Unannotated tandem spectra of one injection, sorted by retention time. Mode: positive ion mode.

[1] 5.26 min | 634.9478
133.097 = 100 / 177.127 = 62 / 144.089 = 30 / 221.156 = 17 / 102.077 = 16
166.103 = 15 / 124.091 = 11 / 155.110 = 10 / 188.118 = 7 / 117.100 = 7
146.106 = 7 / 199.143 = 6 / 131.082 = 5 / 265.186 = 5 / 345.172 = 5
134.099 = 5 / 175.113 = 5 / 309.219 = 5 / 210.133 = 4 / 178.132 = 4
111.083 = 4 / 375.231 = 4 / 199.111 = 4 / 347.197 = 4 / 135.112 = 3
113.067 = 3 / 613.393 = 3 / 243.143 = 3 / 287.170 = 3 / 201.126 = 3
168.123 = 3 / 283.198 = 3

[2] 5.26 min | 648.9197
648.918 = 100 / 133.097 = 25 / 177.126 = 17 / 166.104 = 10 / 144.089 = 9
221.155 = 5 / 645.911 = 5 / 646.416 = 5 / 124.090 = 5 / 155.112 = 5
102.076 = 4 / 645.410 = 4 / 188.118 = 4 / 146.107 = 3 / 346.102 = 3
134.101 = 3 / 178.128 = 3 / 175.113 = 3 / 646.925 = 2 / 435.256 = 2
222.160 = 2 / 180.115 = 2 / 525.338 = 2 / 135.114 = 2

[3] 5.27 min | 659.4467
133.098 = 100 / 177.128 = 79 / 144.089 = 48 / 166.105 = 25 / 221.158 = 22
188.120 = 16 / 155.113 = 15 / 265.187 = 11 / 134.102 = 11 / 175.114 = 10
210.134 = 10 / 102.076 = 9 / 178.132 = 9 / 131.082 = 7 / 309.220 = 6
199.143 = 6 / 657.418 = 6 / 124.092 = 5 / 287.178 = 5 / 613.396 = 5
168.122 = 5 / 117.103 = 5 / 146.107 = 5 / 219.142 = 5 / 481.313 = 4
283.204 = 4 / 199.110 = 4 / 435.261 = 4 / 375.235 = 4 / 523.324 = 4
656.411 = 4 / 376.229 = 3 / 331.204 = 3

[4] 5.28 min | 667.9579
133.098 = 100 / 177.128 = 80 / 144.090 = 73 / 166.105 = 42 / 221.159 = 33
188.120 = 29 / 210.135 = 19 / 232.148 = 13 / 155.112 = 10 / 178.133 = 9
265.190 = 9 / 131.082 = 9 / 146.108 = 8 / 199.114 = 7 / 124.093 = 7
175.111 = 7 / 134.101 = 7 / 657.429 = 6 / 102.077 = 6 / 375.236 = 6
331.203 = 6 / 117.103 = 5 / 222.165 = 5 / 525.331 = 5

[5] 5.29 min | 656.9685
133.098 = 100 / 177.128 = 58 / 144.090 = 27 / 221.158 = 24 / 166.106 = 19
124.092 = 13 / 102.077 = 12 / 155.113 = 12 / 146.107 = 10 / 188.121 = 9
265.189 = 8 / 175.113 = 7 / 178.132 = 6 / 199.143 = 6 / 131.083 = 6
134.102 = 5 / 655.412 = 4 / 309.220 = 3 / 111.083 = 3 / 283.199 = 3
122.076 = 3 / 479.287 = 3 / 391.229 = 3 / 159.116 = 3 / 168.120 = 3
219.144 = 3 / 353.247 = 3 / 222.163 = 3 / 243.143 = 3 / 419.263 = 3
611.376 = 2 / 115.087 = 2 / 331.203 = 2

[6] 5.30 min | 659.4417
133.097 = 100 / 177.127 = 71 / 144.089 = 35 / 166.104 = 27 / 221.156 = 20
188.119 = 16 / 155.112 = 14 / 124.090 = 12 / 131.081 = 9 / 175.112 = 9
102.077 = 8 / 134.100 = 8 / 265.188 = 8 / 178.131 = 8 / 146.107 = 6
117.102 = 6 / 210.133 = 6 / 199.140 = 5 / 657.418 = 4 / 159.113 = 4
656.396 = 4 / 287.173 = 4 / 122.074 = 4 / 611.376 = 4 / 232.150 = 3
393.241 = 3 / 331.205 = 3 / 523.319 = 3 / 222.163 = 3 / 595.379 = 3
309.217 = 3 / 243.165 = 3

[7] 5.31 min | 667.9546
133.097 = 100 / 144.089 = 76 / 177.127 = 72 / 166.104 = 49 / 221.157 = 32
188.118 = 31 / 210.134 = 20 / 124.093 = 11 / 265.188 = 10 / 102.076 = 10
155.111 = 10 / 122.075 = 9 / 657.430 = 9 / 134.101 = 8 / 178.131 = 8
175.114 = 8 / 131.081 = 7 / 283.200 = 7 / 567.347 = 6 / 232.147 = 6
199.144 = 6 / 117.100 = 6 / 309.221 = 6 / 219.140 = 6 / 507.319 = 5
435.253 = 5 / 525.336 = 5

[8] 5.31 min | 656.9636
133.097 = 100 / 177.126 = 68 / 144.089 = 30 / 221.157 = 22 / 166.104 = 19
102.077 = 18 / 155.113 = 15 / 124.093 = 10 / 188.119 = 9 / 146.106 = 8
175.111 = 8 / 131.081 = 8 / 199.143 = 7 / 134.102 = 6 / 178.132 = 6
331.204 = 5 / 265.187 = 5 / 353.247 = 5 / 481.292 = 4 / 655.413 = 4
219.143 = 4 / 111.082 = 4 / 117.101 = 4 / 391.234 = 3 / 135.109 = 3
122.072 = 3 / 393.241 = 3 / 113.069 = 3 / 89.066 = 3 / 309.217 = 3
180.117 = 3 / 525.330 = 3

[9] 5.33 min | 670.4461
133.094 = 100 / 177.123 = 68 / 102.074 = 34 / 155.108 = 29 / 124.088 = 28
146.103 = 25 / 144.086 = 12 / 221.152 = 12 / 166.101 = 11 / 134.098 = 8
667.907 = 8 / 168.116 = 8 / 667.410 = 7 / 117.097 = 7 / 175.108 = 7
178.127 = 6 / 265.183 = 5 / 668.408 = 5 / 199.136 = 5 / 111.081 = 5
113.066 = 4 / 131.077 = 4 / 159.108 = 4 / 210.130 = 4 / 188.112 = 3
219.135 = 3 / 186.124 = 3 / 222.155 = 3 / 115.082 = 3 / 161.125 = 3
309.208 = 2 / 232.144 = 2 / 156.113 = 2

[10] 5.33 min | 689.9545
133.094 = 100 / 177.123 = 89 / 144.086 = 89 / 166.101 = 58 / 188.115 = 42
221.153 = 35 / 210.128 = 18 / 175.108 = 12 / 232.142 = 11 / 155.108 = 8
131.078 = 8 / 134.097 = 7 / 199.108 = 7 / 613.380 = 7 / 309.210 = 7
265.181 = 7 / 122.071 = 7 / 254.156 = 6 / 178.127 = 6 / 331.193 = 6
124.088 = 6 / 199.137 = 6 / 375.225 = 6 / 287.164 = 6 / 347.188 = 6
102.074 = 6

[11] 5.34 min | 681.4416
133.094 = 100 / 177.123 = 82 / 144.086 = 42 / 166.101 = 32 / 221.152 = 26
188.115 = 17 / 155.107 = 14 / 102.073 = 13 / 124.089 = 12 / 265.183 = 8
178.125 = 8 / 146.103 = 8 / 134.097 = 6 / 131.079 = 6 / 232.147 = 6
210.129 = 5 / 221.094 = 5 / 175.108 = 4 / 309.213 = 4 / 283.190 = 4
117.098 = 4 / 567.338 = 4 / 122.072 = 4 / 569.354 = 4 / 331.192 = 3
655.389 = 3 / 199.136 = 3 / 463.280 = 3 / 481.285 = 3 / 168.116 = 3
287.165 = 3

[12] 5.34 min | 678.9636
133.095 = 100 / 177.123 = 61 / 144.086 = 32 / 166.101 = 24 / 221.153 = 21
155.109 = 13 / 102.074 = 10 / 188.115 = 10 / 124.088 = 8 / 175.108 = 8
146.103 = 7 / 199.138 = 7 / 131.079 = 5 / 134.099 = 5 / 210.130 = 5
265.179 = 4 / 178.128 = 4 / 657.410 = 3 / 309.209 = 3 / 287.165 = 3
117.099 = 3 / 232.144 = 3 / 168.116 = 3 / 283.197 = 3 / 135.111 = 3
159.109 = 2 / 437.265 = 2 / 525.327 = 2 / 523.307 = 2 / 115.082 = 2
677.404 = 2 / 375.230 = 2

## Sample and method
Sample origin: Homo sapiens
Acquired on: maXis
Preparation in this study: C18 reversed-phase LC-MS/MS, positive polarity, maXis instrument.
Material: stool
Method: C18 LC-MS/MS, positive mode, maXis
Clinical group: inflammatory bowel disease
Title: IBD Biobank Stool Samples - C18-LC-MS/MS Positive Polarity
